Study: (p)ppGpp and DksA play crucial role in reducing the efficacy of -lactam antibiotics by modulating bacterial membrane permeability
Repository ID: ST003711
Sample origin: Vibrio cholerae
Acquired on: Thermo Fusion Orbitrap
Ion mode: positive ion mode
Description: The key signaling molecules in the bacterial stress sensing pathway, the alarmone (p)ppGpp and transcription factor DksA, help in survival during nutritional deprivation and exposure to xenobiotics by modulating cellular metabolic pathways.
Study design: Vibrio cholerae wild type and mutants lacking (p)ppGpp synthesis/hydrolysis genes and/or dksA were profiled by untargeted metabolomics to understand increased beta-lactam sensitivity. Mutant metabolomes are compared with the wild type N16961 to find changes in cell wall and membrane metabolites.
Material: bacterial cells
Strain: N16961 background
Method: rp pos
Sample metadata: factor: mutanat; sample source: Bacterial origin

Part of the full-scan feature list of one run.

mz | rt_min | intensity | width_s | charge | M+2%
545.366 | 11.31 | 2.7e4 | 7 | - | -
751.518 | 11.31 | 1.5e4 | 25 | - | -
689.395 | 11.31 | 9.8e3 | 16 | - | -
758.481 | 11.31 | 9.7e3 | 11 | - | -
277.180 | 11.31 | 6.9e3 | 12 | - | -
167.107 | 11.31 | 6.7e3 | 11 | - | -
553.431 | 11.34 | 4.5e4 | 11 | 1 | -
508.582 | 11.34 | 4.1e4 | 28 | 1 | -
540.411 | 11.34 | 3.8e4 | 5 | - | -
496.384 | 11.34 | 3.8e4 | 9 | - | -
452.358 | 11.34 | 3.7e4 | 7 | - | -
457.314 | 11.34 | 3.7e4 | 7 | - | -
702.535 | 11.34 | 2.9e4 | 11 | - | -
501.340 | 11.34 | 2.8e4 | 9 | - | -
355.282 | 11.34 | 2.7e4 | 9 | - | -
597.457 | 11.34 | 2.6e4 | 11 | - | -
707.490 | 11.34 | 2.0e4 | 12 | - | -
641.482 | 11.34 | 1.7e4 | 9 | - | -
369.336 | 11.34 | 1.4e4 | 7 | - | -
540.379 | 11.34 | 1.2e4 | 11 | - | -
403.738 | 11.34 | 1.1e4 | 16 | - | -
437.360 | 11.34 | 1.1e4 | 7 | - | -
152.162 | 11.34 | 7.1e3 | 7 | - | -
291.195 | 11.37 | 3.8e4 | 7 | - | -
413.287 | 11.37 | 3.8e4 | 7 | - | -
408.332 | 11.37 | 3.7e4 | 9 | - | -
369.261 | 11.37 | 3.0e4 | 5 | - | -
179.070 | 11.37 | 2.8e4 | 14 | - | -
537.212 | 11.37 | 2.1e4 | 11 | - | -
333.300 | 11.37 | 9.3e3 | 48 | - | -
130.963 | 11.37 | 7.4e3 | 25 | - | -
410.472 | 11.40 | 3.8e4 | 9 | 1 | -
378.335 | 11.40 | 3.0e4 | 7 | - | -
356.316 | 11.43 | 1.9e4 | 9 | - | -
363.196 | 11.43 | 1.6e4 | 16 | - | -
285.221 | 11.43 | 1.4e4 | 37 | - | -
698.499 | 11.43 | 1.2e4 | 7 | - | -
731.983 | 11.43 | 1.1e4 | 25 | 2 | -
624.620 | 11.43 | 9.7e3 | 21 | - | -
695.464 | 11.46 | 2.9e4 | 14 | 2 | -
653.442 | 11.46 | 2.4e4 | 9 | 1 | -
472.835 | 11.46 | 1.1e4 | 25 | - | -
725.478 | 11.46 | 9.5e3 | 25 | - | -
475.282 | 11.49 | 2.9e4 | 7 | - | -
368.425 | 11.49 | 2.0e4 | 18 | - | -
559.892 | 11.49 | 1.8e4 | 7 | - | -
715.509 | 11.49 | 1.7e4 | 34 | 2 | -
549.250 | 11.49 | 1.5e4 | 7 | - | -
358.701 | 11.49 | 1.5e4 | 9 | - | -
722.167 | 11.49 | 1.4e4 | 16 | - | -
774.528 | 11.49 | 1.3e4 | 21 | - | -
814.510 | 11.49 | 9.3e3 | 7 | - | -
726.505 | 11.49 | 9.1e3 | 23 | - | -
259.066 | 11.49 | 7.4e3 | 16 | - | -
342.726 | 11.52 | 3.8e4 | 12 | 2 | -
467.244 | 11.52 | 3.6e4 | 11 | - | -
537.878 | 11.52 | 2.6e4 | 7 | - | -
724.499 | 11.52 | 1.9e4 | 34 | - | -
693.470 | 11.52 | 1.6e4 | 43 | - | -
736.842 | 11.52 | 1.3e4 | 20 | - | -
353.230 | 11.52 | 1.2e4 | 7 | - | -
317.141 | 11.52 | 1.0e4 | 25 | - | -
493.852 | 11.55 | 2.4e4 | 7 | - | -
706.539 | 11.55 | 1.6e4 | 27 | 1 | -
749.866 | 11.55 | 1.2e4 | 18 | - | -
628.266 | 11.55 | 1.1e4 | 23 | - | -
371.739 | 11.55 | 9.9e3 | 21 | - | -
385.736 | 11.55 | 9.0e3 | 11 | - | -
522.597 | 11.58 | 2.1e4 | 25 | 1 | -
471.839 | 11.58 | 1.7e4 | 7 | - | -
349.707 | 11.58 | 1.1e4 | 11 | - | -
735.190 | 11.58 | 1.0e4 | 16 | - | -
563.503 | 11.58 | 9.3e3 | 27 | - | -
732.555 | 11.60 | 3.1e4 | 41 | 1 | -
477.827 | 11.60 | 2.8e4 | 7 | - | -
715.452 | 11.60 | 2.7e4 | 32 | 1 | -
275.237 | 11.60 | 2.6e4 | 30 | - | -
769.499 | 11.60 | 2.3e4 | 29 | 1 | -
447.347 | 11.60 | 1.8e4 | 21 | - | -
730.503 | 11.60 | 1.4e4 | 9 | - | -
729.523 | 11.60 | 1.3e4 | 18 | 2 | -
682.442 | 11.60 | 1.2e4 | 12 | - | -
757.498 | 11.60 | 1.1e4 | 23 | - | -
754.499 | 11.60 | 8.9e3 | 16 | - | -
523.473 | 11.60 | 7.8e3 | 9 | - | -
441.298 | 11.63 | 4.6e4 | 73 | 1 | -
355.233 | 11.63 | 4.6e4 | 5 | - | -
340.170 | 11.63 | 4.5e4 | 5 | - | -
406.329 | 11.63 | 4.4e4 | 18 | - | -
363.249 | 11.63 | 4.1e4 | 5 | - | -
311.152 | 11.63 | 3.8e4 | 5 | - | -
547.458 | 11.63 | 3.7e4 | 9 | - | -
704.486 | 11.63 | 2.9e4 | 16 | 1 | -
797.531 | 11.63 | 2.4e4 | 29 | 1 | -
738.993 | 11.63 | 2.3e4 | 23 | 2 | -
590.548 | 11.63 | 2.2e4 | 9 | - | -
518.867 | 11.63 | 2.1e4 | 11 | - | -
792.575 | 11.63 | 1.5e4 | 27 | - | -
319.142 | 11.63 | 1.4e4 | 36 | - | -
267.033 | 11.63 | 1.4e4 | 27 | - | -
